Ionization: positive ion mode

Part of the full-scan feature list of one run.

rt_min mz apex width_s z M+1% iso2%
8.47 685.433 7.2e3 12 1 41 12
8.47 166.104 5.6e3 13 - - -
8.47 236.073 4.7e3 3 - - -
8.47 768.580 2.6e3 3 - - -
8.48 217.104 7.6e3 20 - - -
8.48 292.114 2.2e3 24 - - -
8.48 693.490 7.7e3 4 1 35 10
8.48 709.508 6.9e3 13 - - -
8.51 280.098 6.9e3 26 - - -
8.51 316.933 6.0e3 2 - - -
8.51 366.376 5.2e3 2 - - -
8.51 375.209 4.8e3 1 - - -
8.51 132.054 3.0e3 2 - - -
8.51 122.096 2.3e3 13 - - -
8.51 504.354 2.1e3 2 - - -
8.51 645.510 6.3e3 5 - - -
8.51 471.332 3.5e3 11 - - -
8.51 607.386 2.4e3 4 - - -
8.52 427.305 5.4e3 123 - - -
8.52 621.437 4.5e3 14 - - -
8.52 628.514 3.6e3 4 1 36 -
8.52 744.563 3.3e3 11 - - -
8.52 856.582 2.5e3 13 1 61 -
8.52 229.142 8.5e3 8 - - -
8.52 540.462 5.2e3 4 1 38 -
8.52 512.430 5.1e3 4 1 34 -
8.52 428.333 4.2e3 10 - - -
8.53 473.361 7.6e3 4 1 23 -
8.53 766.540 2.9e3 10 1 52 -
8.53 638.602 3.3e3 3 1 46 -
8.53 271.154 2.8e3 3 - - -
8.53 770.573 2.3e3 5 - - -
8.53 133.064 2.1e3 7 - - -
8.54 638.611 2.9e3 4 1 53 -
8.55 220.026 4.9e3 3 - - -
8.55 744.553 3.0e3 4 1 39 -
8.56 236.073 4.2e3 3 - - -
8.56 788.609 3.6e3 2 - - -
8.59 429.239 5.0e3 4 1 27 12
8.59 167.032 2.8e3 3 - - -
8.59 190.106 2.2e3 38 - - -
8.60 413.471 1.1e4 2 - - -
8.60 149.022 8.9e3 4 - - -
8.60 121.028 2.6e3 5 - - -
8.60 516.384 2.0e3 5 - - -
8.60 383.203 2.6e3 34 - - -
8.60 230.141 2.5e3 15 - - -
8.62 236.073 3.7e3 3 - - -
8.62 139.097 2.0e3 19 - - -
8.63 166.104 5.4e3 10 - - -
8.63 236.070 4.2e3 6 - - -
8.64 401.342 4.0e3 3 1 31 -
8.64 349.182 2.5e3 39 - - -
8.64 665.460 2.4e3 4 1 32 -
8.65 248.055 4.0e3 73 - - -
8.66 306.132 2.3e3 14 1 30 -
8.66 247.167 3.3e3 10 - - -
8.66 481.283 2.8e3 3 1 29 -
8.67 504.358 3.8e3 3 1 34 -
8.67 403.240 2.7e3 3 1 31 -
8.67 280.098 2.4e3 3 - - -
8.67 218.151 2.2e3 3 - - -
8.67 459.303 6.2e3 3 1 29 -
8.70 550.627 9.3e3 4 1 38 8
8.71 166.104 5.3e3 26 - - -
8.72 105.954 6.1e3 181 - - -
8.73 236.073 3.6e3 6 - - -
8.73 164.118 2.5e3 65 - - -
8.75 235.043 2.5e3 97 - - -
8.75 303.303 5.2e3 3 1 24 -
8.76 220.023 5.7e3 58 1 15 -
8.76 280.098 2.5e3 5 - - -
8.76 218.151 2.1e3 3 - - -
8.78 766.570 3.4e3 13 1 39 -
8.81 664.459 2.9e3 9 - - -
8.83 229.139 6.3e3 7 - - -
8.83 217.107 6.1e3 2 - - -
8.83 810.599 2.3e3 7 - - -
8.84 312.326 9.7e3 4 1 24 -
8.84 230.141 2.3e3 5 - - -
8.87 441.296 4.9e3 7 1 30 -
8.87 419.316 2.9e3 7 1 32 -
8.90 560.500 9.0e3 6 1 35 7
8.92 806.563 1.0e4 22 - - -
8.94 807.568 4.4e3 22 - - -
8.97 229.139 5.2e3 3 - - -
9.00 393.215 8.0e3 2 - - -
9.00 280.099 5.3e3 2 - - -
9.00 316.931 4.4e3 3 - - -
9.00 382.314 2.6e3 2 - - -
9.00 225.199 2.1e3 3 - - -
9.01 664.462 2.2e3 39 - - -
9.02 732.551 1.1e4 22 1 37 -
9.02 236.070 3.3e3 4 - - -
9.02 425.213 3.0e3 25 1 29 -
9.03 754.534 4.3e3 27 - - -
9.09 190.958 2.4e3 42 - - -
9.09 270.279 2.3e3 1 - - -
9.10 759.570 1.2e4 26 - - -
9.10 236.073 3.1e3 3 - - -
9.12 229.139 5.2e3 9 - - -
9.18 217.104 5.8e3 7 - - -
9.18 188.957 2.6e3 60 - - -
9.23 338.346 3.7e3 4 - - -
9.26 229.142 5.2e3 3 - - -
9.29 270.279 2.4e3 4 - - -
9.33 810.596 4.0e3 25 1 45 27
9.34 340.356 2.8e3 4 1 22 -
9.34 807.569 2.3e3 32 - - -
9.40 229.142 5.4e3 8 - - -
9.44 533.388 2.2e3 18 - - -
9.44 807.561 2.2e3 3 - - -
9.45 220.026 4.6e3 3 - - -
9.46 429.371 2.9e3 3 1 35 -
9.47 229.139 5.7e3 5 - - -
9.48 217.104 7.2e3 13 - - -
9.50 393.217 7.1e3 3 - - -
9.50 310.313 6.5e3 2 - - -
9.50 280.097 5.0e3 2 - - -
9.50 318.929 2.7e3 2 - - -
9.50 382.315 2.4e3 1 - - -
9.50 339.347 2.2e3 2 - - -
9.51 406.263 2.1e3 32 - - -
9.53 164.118 2.1e3 13 - - -
9.56 554.389 1.1e4 4 1 25 5
9.57 532.386 7.0e3 22 1 33 -
9.57 220.026 4.3e3 3 - - -
9.60 139.096 2.1e3 29 - - -
9.60 450.283 2.1e3 3 - - -
9.63 229.139 6.0e3 4 - - -
9.63 236.070 3.6e3 25 - - -
9.67 236.073 3.1e3 6 - - -
9.69 761.588 3.6e3 37 - - -
9.71 406.268 2.0e3 3 - - -
9.74 248.059 2.8e3 4 - - -
9.77 217.104 7.8e3 15 - - -
9.77 229.142 6.2e3 3 - - -
9.79 217.107 8.7e3 3 - - -
9.81 164.120 2.1e3 5 - - -
9.82 806.572 2.4e3 3 - - -
9.84 229.139 5.8e3 6 - - -
9.88 810.589 3.5e3 3 - - -
9.88 236.073 3.5e3 8 - - -
9.89 416.363 3.3e3 5 - - -
9.94 226.948 2.4e3 3 - - -
10.00 375.207 7.5e3 2 - - -
10.00 312.329 6.5e3 2 - - -
10.00 310.309 4.2e3 3 - - -
10.00 167.993 4.0e3 2 - - -
10.00 382.316 2.8e3 1 - - -
10.00 330.083 2.5e3 2 - - -
10.00 177.113 2.3e3 27 - - -
10.01 166.106 6.0e3 28 - - -
10.01 450.290 3.2e3 74 - - -
10.02 217.104 9.4e3 13 - - -
10.02 220.023 5.3e3 58 - - -
10.02 236.070 4.5e3 8 - - -
10.02 784.578 2.7e3 20 - - -
10.02 218.151 2.3e3 21 - - -
10.02 664.461 2.2e3 28 - - -
10.03 357.137 3.4e3 20 1 21 -
10.03 235.043 2.3e3 18 - - -
10.04 810.597 5.5e3 30 1 41 -
10.04 229.139 7.3e3 16 - - -
10.05 532.385 6.9e3 19 - - -
10.05 236.073 4.5e3 5 - - -
10.05 124.202 2.2e3 54 - - -
10.05 361.233 4.3e3 62 1 22 -
10.08 190.107 2.4e3 14 - - -
10.09 832.580 3.6e3 25 - - -
10.09 164.117 2.6e3 27 - - -
10.09 533.388 2.3e3 19 - - -
10.11 109.076 5.0e3 170 - - -
10.12 488.358 4.7e3 61 - - -
10.12 620.436 4.3e3 68 - - -
10.14 149.081 4.6e3 116 - - -
10.15 226.952 4.4e3 10 - - -
10.16 139.096 2.3e3 13 - - -
10.16 138.102 6.3e3 150 - - -
10.17 229.142 7.1e3 11 - - -
10.19 576.409 6.0e3 43 - - -
10.19 218.148 2.3e3 3 - - -
10.20 248.055 3.6e3 45 - - -
10.21 430.378 7.0e3 5 1 26 -
10.22 123.091 1.1e4 159 - - -
10.22 429.372 8.4e3 4 - - -
10.22 236.073 4.2e3 3 - - -
10.22 444.330 3.0e3 58 - - -
10.23 245.099 2.3e3 63 - - -
10.24 137.107 3.5e3 144 - - -
10.24 406.263 2.9e3 32 - - -
10.24 664.467 2.1e3 4 - - -
10.25 217.104 9.7e3 7 - - -
10.26 164.119 2.5e3 9 - - -
10.29 236.073 4.3e3 2 - - -
10.34 218.151 2.9e3 16 - - -
10.36 229.139 5.8e3 7 - - -
10.39 164.117 2.6e3 14 - - -
10.42 229.142 6.9e3 3 - - -
10.42 236.073 4.6e3 3 - - -
10.43 218.151 2.5e3 4 - - -
10.44 406.263 2.3e3 10 - - -
10.45 229.142 5.8e3 3 - - -
10.48 147.931 9.1e3 26 - - -
10.48 220.023 5.0e3 5 - - -
10.48 338.340 2.2e3 10 - - -
10.48 312.152 2.4e3 4 1 22 -
10.50 338.345 8.4e3 3 - - -
10.50 141.002 8.0e3 2 - - -
10.50 167.995 4.9e3 2 - - -
10.50 280.097 4.5e3 2 - - -
10.50 316.931 4.1e3 3 - - -
10.51 111.091 9.5e3 135 - - -
10.51 150.102 5.0e3 179 - - -
10.52 230.141 2.5e3 29 - - -
10.53 824.547 2.1e3 5 - - -
10.53 97.075 4.9e3 5 - - -
10.56 642.579 2.8e3 6 1 47 -
10.57 437.195 6.3e3 5 1 25 -
10.57 229.142 8.8e3 3 - - -
10.58 879.739 1.2e4 3 1 55 -
10.58 149.931 9.7e3 2 - - -
10.58 881.754 8.6e3 3 1 49 -
10.58 185.114 6.2e3 4 - - -
10.58 605.441 2.4e3 3 - - -
10.58 359.239 1.2e4 3 1 14 -
10.58 217.104 1.0e4 14 - - -
10.58 713.445 9.5e3 3 - - -
10.58 121.966 9.4e3 2 - - -
10.58 301.076 5.9e3 3 - - -
10.58 326.875 5.3e3 3 - - -
10.58 254.138 5.3e3 3 - - -
10.58 853.722 4.7e3 3 1 57 24
10.58 447.906 4.0e3 2 - - -
10.58 177.113 3.3e3 3 - - -
10.58 191.128 3.2e3 2 - - -
10.58 175.098 2.6e3 13 - - -
10.58 243.941 2.4e3 3 - - -
10.58 455.314 2.2e3 3 - - -
10.58 216.125 2.1e3 5 - - -
10.59 148.087 8.8e3 2 - - -
10.59 532.386 6.7e3 4 - - -
10.59 204.123 3.8e3 3 - - -
10.59 162.102 3.3e3 203 - - -
10.59 864.567 8.0e3 1 - - -
10.59 213.112 4.0e3 1 - - -
10.60 912.522 1.2e4 1 - - -
10.60 140.991 9.6e3 3 - - -
10.60 309.088 9.4e3 2 - - -
10.60 856.580 8.0e3 2 - - -
10.60 344.300 6.5e3 2 - - -
10.60 729.522 6.5e3 2 - - -
10.60 884.600 6.3e3 1 - - -
10.60 842.522 1.1e4 2 - - -
10.60 785.071 1.0e4 1 1 54 -
10.60 463.741 1.0e4 2 - - -
10.60 750.043 8.0e3 1 - - -
10.60 476.747 7.4e3 2 - - -
10.60 240.965 7.3e3 2 - - -
10.60 859.611 6.9e3 2 - - -
10.60 199.950 6.7e3 1 - - -
10.60 738.526 6.3e3 2 - - -
10.60 868.533 6.3e3 2 - - -
10.60 872.550 6.2e3 2 - - -
10.60 526.294 4.8e3 2 - - -
10.61 378.748 1.2e4 3 - - -
10.61 806.074 1.2e4 1 1 61 -
10.61 385.280 1.2e4 2 - - -
10.61 490.809 1.2e4 2 - - -
10.61 361.273 1.1e4 2 - - -
10.61 257.939 1.1e4 2 - - -
10.61 765.064 1.1e4 2 - - -
10.61 800.625 1.0e4 1 - - -
10.61 476.312 1.0e4 2 - - -
10.61 772.056 9.9e3 2 1 47 -
10.61 805.073 9.8e3 1 - - -
10.61 339.220 9.8e3 2 - - -
10.61 394.748 9.5e3 2 2 57 -
10.61 345.209 9.5e3 2 - - -
10.61 331.842 9.1e3 3 - - -
10.61 382.747 9.0e3 2 - - -
10.61 383.790 8.8e3 2 - - -
10.61 689.556 8.8e3 2 - - -
10.61 461.803 8.0e3 1 - - -
10.61 822.638 7.5e3 2 - - -
10.61 360.848 7.4e3 2 - - -
10.61 370.753 6.9e3 3 - - -
10.61 794.074 6.9e3 2 - - -
10.61 497.195 6.8e3 1 - - -
10.61 346.258 6.8e3 2 - - -
10.61 625.513 6.6e3 3 - - -
10.61 759.053 6.3e3 2 - - -
10.61 216.950 6.2e3 2 - - -
10.61 629.551 6.0e3 3 - - -
10.61 730.523 5.9e3 3 - - -
10.61 423.769 5.8e3 2 - - -
10.61 611.536 5.5e3 2 - - -
10.61 456.760 5.5e3 2 - - -
10.61 437.786 5.4e3 2 - - -
10.61 384.783 5.2e3 2 - - -
10.61 473.735 5.2e3 2 - - -
10.61 387.772 5.1e3 2 - - -
10.61 492.343 4.8e3 3 - - -
10.61 599.501 4.7e3 3 - - -
10.61 223.990 4.7e3 2 - - -
10.61 264.268 4.3e3 2 - - -
10.61 450.734 4.1e3 2 - - -
10.61 886.521 4.0e3 2 - - -
10.61 484.284 3.8e3 1 - - -
10.61 802.515 3.5e3 3 - - -
10.61 788.045 3.5e3 1 - - -
10.61 438.793 3.3e3 2 - - -
10.61 434.300 2.9e3 3 - - -
10.61 380.266 1.2e4 3 - - -
10.61 337.181 1.0e4 2 - - -
10.61 289.888 8.6e3 2 - - -
10.61 377.736 5.5e3 2 - - -
10.61 503.301 5.3e3 3 - - -
10.61 583.506 3.6e3 3 - - -
10.62 248.900 1.2e4 8 - - -
10.62 575.496 1.1e4 3 1 50 -
10.62 335.166 1.0e4 2 - - -
10.62 421.230 7.9e3 2 - - -
10.62 246.861 7.6e3 2 - - -
10.62 406.750 6.9e3 2 2 76 -
10.62 370.247 6.8e3 2 - - -
10.62 369.742 6.7e3 3 - - -
10.62 419.761 5.6e3 2 2 71 -
10.62 486.243 5.5e3 3 - - -
10.62 480.721 3.4e3 1 - - -
10.62 363.788 3.2e3 4 - - -
10.62 135.992 5.1e3 3 - - -
10.62 479.720 2.4e3 2 - - -
10.63 167.985 9.1e3 3 - - -
10.63 971.422 8.4e3 1 - - -
10.63 303.885 8.2e3 5 - - -
10.63 261.888 7.3e3 5 - - -
10.63 155.973 5.4e3 2 - - -
10.63 981.445 5.0e3 1 - - -
10.63 463.257 3.3e3 3 - - -
10.63 132.904 2.9e3 2 - - -
10.63 145.931 2.6e3 4 - - -
10.63 94.965 2.4e3 5 - - -
10.63 490.225 2.4e3 1 - - -
10.63 348.829 2.2e3 9 - - -
10.63 133.926 1.2e4 3 - - -
10.63 945.400 9.2e3 1 - - -
10.63 127.967 7.6e3 6 - - -
10.63 259.892 6.8e3 7 - - -
10.63 254.915 6.6e3 3 - - -
10.63 231.138 5.8e3 4 - - -
10.63 243.922 4.9e3 7 - - -
10.63 213.887 4.8e3 2 - - -
10.63 176.953 4.8e3 1 - - -
10.63 245.914 4.3e3 8 - - -
10.63 279.859 4.2e3 3 - - -
10.63 117.958 4.1e3 7 - - -
10.63 189.113 4.1e3 4 - - -
10.63 266.935 3.8e3 2 - - -
10.63 217.107 3.6e3 3 - - -
10.63 72.938 3.6e3 20 - - -
10.63 209.935 2.8e3 2 - - -
10.63 432.280 2.3e3 3 - - -
10.63 359.817 2.1e3 3 - - -
10.64 126.969 1.2e4 6 - - -
10.64 91.504 8.8e3 5 - - -
10.64 99.513 7.7e3 6 - - -
10.64 163.098 7.5e3 5 - - -
10.64 165.112 6.9e3 5 - - -
10.64 238.943 6.0e3 4 - - -
10.64 277.856 5.8e3 3 - - -
10.64 149.081 5.0e3 6 - - -
10.64 197.916 4.8e3 3 - - -
10.64 201.975 4.5e3 4 - - -
10.64 296.860 3.8e3 4 - - -
10.64 200.971 2.6e3 4 - - -
10.64 190.104 2.3e3 1 - - -
10.64 91.007 2.3e3 4 - - -
10.64 184.002 1.2e4 13 - - -
10.64 186.955 7.1e3 7 - - -
10.64 156.984 5.9e3 4 - - -
10.64 108.961 5.4e3 7 - - -
10.64 237.862 4.2e3 2 - - -
10.64 250.893 2.9e3 8 - - -
10.64 195.991 2.8e3 6 - - -
10.64 293.855 2.8e3 4 - - -
10.64 305.903 2.8e3 3 - - -
10.64 69.994 2.7e3 4 - - -
10.64 220.862 2.1e3 3 - - -
10.65 98.512 9.6e3 17 - - -
10.65 125.082 8.8e3 7 - - -
10.65 136.462 4.9e3 8 - - -
10.65 90.008 4.6e3 3 - - -
10.65 100.510 3.7e3 5 - - -
10.65 252.971 2.9e3 15 - - -
10.66 68.994 1.2e4 7 - - -
10.66 276.895 1.2e4 31 - - -
10.66 199.189 3.6e3 4 - - -
10.66 88.509 2.6e3 9 - - -
10.66 265.900 4.2e3 8 - - -
